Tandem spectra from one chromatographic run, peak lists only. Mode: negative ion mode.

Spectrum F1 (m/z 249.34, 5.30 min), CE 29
mass_to_charge:150.93, I:7; mass_to_charge:205.14, I:100; mass_to_charge:206.11, I:14; mass_to_charge:229.16, I:3; mass_to_charge:231.07, I:19; mass_to_charge:232.11, I:2; mass_to_charge:247.11, I:12; mass_to_charge:249.25, I:4

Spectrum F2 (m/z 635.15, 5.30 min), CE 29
mass_to_charge:449.18, I:2; mass_to_charge:467.25, I:4; mass_to_charge:491.14, I:3; mass_to_charge:533.15, I:3; mass_to_charge:551.02, I:100; mass_to_charge:575.08, I:3; mass_to_charge:593.36, I:7

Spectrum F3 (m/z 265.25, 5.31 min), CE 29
mass_to_charge:96.60, I:100; mass_to_charge:221.16, I:3; mass_to_charge:265.04, I:4

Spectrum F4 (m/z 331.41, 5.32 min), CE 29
mass_to_charge:313.33, I:100; mass_to_charge:314.33, I:23; mass_to_charge:331.34, I:26

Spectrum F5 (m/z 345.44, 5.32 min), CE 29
mass_to_charge:313.36, I:100; mass_to_charge:314.36, I:22; mass_to_charge:327.36, I:3; mass_to_charge:331.32, I:29; mass_to_charge:332.33, I:8

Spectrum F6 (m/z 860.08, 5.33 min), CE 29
mass_to_charge:644.69, I:61; mass_to_charge:645.70, I:55; mass_to_charge:646.73, I:100; mass_to_charge:697.92, I:12; mass_to_charge:698.76, I:52; mass_to_charge:699.61, I:16; mass_to_charge:712.46, I:12; mass_to_charge:723.45, I:7; mass_to_charge:724.44, I:6; mass_to_charge:725.60, I:49; mass_to_charge:727.59, I:13; mass_to_charge:769.70, I:14; mass_to_charge:770.71, I:7; mass_to_charge:782.21, I:23; mass_to_charge:783.48, I:12; mass_to_charge:784.70, I:70; mass_to_charge:796.60, I:15; mass_to_charge:797.47, I:23

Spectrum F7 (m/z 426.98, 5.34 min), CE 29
mass_to_charge:213.14, I:100

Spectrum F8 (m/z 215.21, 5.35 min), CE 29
mass_to_charge:196.14, I:9; mass_to_charge:215.16, I:100

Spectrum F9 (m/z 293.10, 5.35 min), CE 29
mass_to_charge:122.93, I:4; mass_to_charge:124.87, I:5; mass_to_charge:137.08, I:4; mass_to_charge:138.92, I:27; mass_to_charge:153.09, I:20; mass_to_charge:189.14, I:5; mass_to_charge:191.18, I:30; mass_to_charge:203.07, I:8; mass_to_charge:221.11, I:9; mass_to_charge:224.12, I:8; mass_to_charge:229.07, I:11; mass_to_charge:231.04, I:8; mass_to_charge:236.08, I:16; mass_to_charge:245.07, I:100; mass_to_charge:246.17, I:19; mass_to_charge:247.09, I:61; mass_to_charge:248.18, I:15; mass_to_charge:275.15, I:24

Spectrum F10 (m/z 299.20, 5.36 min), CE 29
mass_to_charge:155.04, I:13; mass_to_charge:156.06, I:10; mass_to_charge:170.98, I:30; mass_to_charge:172.16, I:25; mass_to_charge:205.15, I:9; mass_to_charge:227.22, I:6; mass_to_charge:253.19, I:60; mass_to_charge:254.11, I:27; mass_to_charge:255.22, I:13; mass_to_charge:267.12, I:6; mass_to_charge:269.69, I:5; mass_to_charge:280.25, I:78; mass_to_charge:281.25, I:100; mass_to_charge:282.20, I:20; mass_to_charge:283.12, I:10; mass_to_charge:283.88, I:6; mass_to_charge:297.44, I:17; mass_to_charge:299.18, I:7

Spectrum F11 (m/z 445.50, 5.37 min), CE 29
mass_to_charge:190.99, I:12; mass_to_charge:295.36, I:6; mass_to_charge:313.31, I:100; mass_to_charge:314.26, I:22; mass_to_charge:331.24, I:19; mass_to_charge:332.31, I:5; mass_to_charge:415.41, I:42; mass_to_charge:416.54, I:13; mass_to_charge:427.40, I:16; mass_to_charge:428.38, I:4

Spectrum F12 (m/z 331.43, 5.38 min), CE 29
mass_to_charge:313.34, I:100; mass_to_charge:314.23, I:22; mass_to_charge:331.23, I:24

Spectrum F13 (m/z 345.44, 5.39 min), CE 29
mass_to_charge:313.31, I:100; mass_to_charge:314.34, I:24; mass_to_charge:327.37, I:2; mass_to_charge:331.35, I:29; mass_to_charge:332.36, I:6

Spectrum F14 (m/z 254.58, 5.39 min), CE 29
mass_to_charge:209.01, I:1; mass_to_charge:233.44, I:2; mass_to_charge:234.32, I:19; mass_to_charge:235.36, I:5; mass_to_charge:254.42, I:100

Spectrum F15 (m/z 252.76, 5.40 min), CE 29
mass_to_charge:215.31, I:3; mass_to_charge:222.92, I:3; mass_to_charge:233.26, I:100; mass_to_charge:234.32, I:2; mass_to_charge:252.51, I:72

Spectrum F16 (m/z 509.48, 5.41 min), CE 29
mass_to_charge:253.24, I:30; mass_to_charge:254.29, I:100; mass_to_charge:255.32, I:3

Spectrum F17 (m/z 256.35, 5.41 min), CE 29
mass_to_charge:140.03, I:3; mass_to_charge:151.07, I:4; mass_to_charge:177.06, I:2; mass_to_charge:211.15, I:100; mass_to_charge:211.99, I:5; mass_to_charge:235.32, I:88; mass_to_charge:236.30, I:21; mass_to_charge:239.05, I:13; mass_to_charge:256.37, I:36

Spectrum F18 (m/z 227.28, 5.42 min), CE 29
mass_to_charge:208.07, I:2; mass_to_charge:209.21, I:4; mass_to_charge:227.14, I:100

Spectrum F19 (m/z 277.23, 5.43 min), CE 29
mass_to_charge:178.94, I:6; mass_to_charge:233.17, I:100; mass_to_charge:234.27, I:16; mass_to_charge:257.05, I:5; mass_to_charge:259.15, I:31; mass_to_charge:260.19, I:4; mass_to_charge:275.15, I:31

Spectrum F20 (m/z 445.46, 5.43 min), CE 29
mass_to_charge:190.96, I:12; mass_to_charge:295.24, I:5; mass_to_charge:313.28, I:100; mass_to_charge:314.32, I:20; mass_to_charge:331.38, I:19; mass_to_charge:332.45, I:4; mass_to_charge:415.33, I:38; mass_to_charge:416.38, I:12; mass_to_charge:427.43, I:13; mass_to_charge:428.48, I:5

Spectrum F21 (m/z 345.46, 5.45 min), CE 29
mass_to_charge:313.30, I:100; mass_to_charge:314.29, I:24; mass_to_charge:331.35, I:29; mass_to_charge:332.46, I:7

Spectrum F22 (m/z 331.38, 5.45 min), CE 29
mass_to_charge:313.39, I:100; mass_to_charge:314.33, I:19; mass_to_charge:331.29, I:25

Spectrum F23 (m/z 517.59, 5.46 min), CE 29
mass_to_charge:341.31, I:3; mass_to_charge:385.38, I:71; mass_to_charge:386.35, I:17; mass_to_charge:427.49, I:100; mass_to_charge:428.53, I:33; mass_to_charge:487.37, I:2; mass_to_charge:488.57, I:3; mass_to_charge:501.45, I:2; mass_to_charge:517.49, I:7

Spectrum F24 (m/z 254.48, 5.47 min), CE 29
mass_to_charge:82.71, I:5; mass_to_charge:101.02, I:5; mass_to_charge:118.94, I:3; mass_to_charge:151.95, I:2; mass_to_charge:160.99, I:3; mass_to_charge:179.14, I:2; mass_to_charge:207.20, I:2; mass_to_charge:209.17, I:3; mass_to_charge:211.21, I:8; mass_to_charge:221.15, I:3; mass_to_charge:224.16, I:2; mass_to_charge:233.26, I:7; mass_to_charge:234.29, I:18; mass_to_charge:235.14, I:100; mass_to_charge:236.13, I:19; mass_to_charge:237.11, I:23; mass_to_charge:239.21, I:2; mass_to_charge:254.24, I:95

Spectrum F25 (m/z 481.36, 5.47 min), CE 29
mass_to_charge:152.75, I:13; mass_to_charge:227.01, I:5; mass_to_charge:244.90, I:100; mass_to_charge:246.07, I:5; mass_to_charge:253.16, I:15; mass_to_charge:254.21, I:2; mass_to_charge:409.37, I:2

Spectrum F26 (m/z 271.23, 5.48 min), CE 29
mass_to_charge:225.14, I:100; mass_to_charge:226.17, I:14; mass_to_charge:253.12, I:3

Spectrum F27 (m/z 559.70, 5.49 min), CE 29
mass_to_charge:427.38, I:100; mass_to_charge:428.46, I:33

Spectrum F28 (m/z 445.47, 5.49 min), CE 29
mass_to_charge:191.05, I:12; mass_to_charge:295.29, I:6; mass_to_charge:313.32, I:100; mass_to_charge:314.30, I:22; mass_to_charge:331.37, I:18; mass_to_charge:332.40, I:4; mass_to_charge:415.43, I:38; mass_to_charge:416.42, I:12; mass_to_charge:427.46, I:13; mass_to_charge:428.51, I:5

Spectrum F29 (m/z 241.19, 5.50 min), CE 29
mass_to_charge:181.08, I:10; mass_to_charge:196.15, I:1; mass_to_charge:197.08, I:2; mass_to_charge:222.22, I:1; mass_to_charge:223.16, I:8; mass_to_charge:224.10, I:3; mass_to_charge:225.18, I:19; mass_to_charge:241.19, I:100

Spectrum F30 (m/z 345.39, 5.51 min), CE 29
mass_to_charge:313.37, I:100; mass_to_charge:314.32, I:20; mass_to_charge:331.24, I:28; mass_to_charge:332.24, I:8

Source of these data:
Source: Nicotiana tabacum
Strain: White Burley
Material: leaf
Method: LC-MS negative ion mode, Thermo LTQ
Dataset: M-CMV infected Nicotiana tabacum
Accession: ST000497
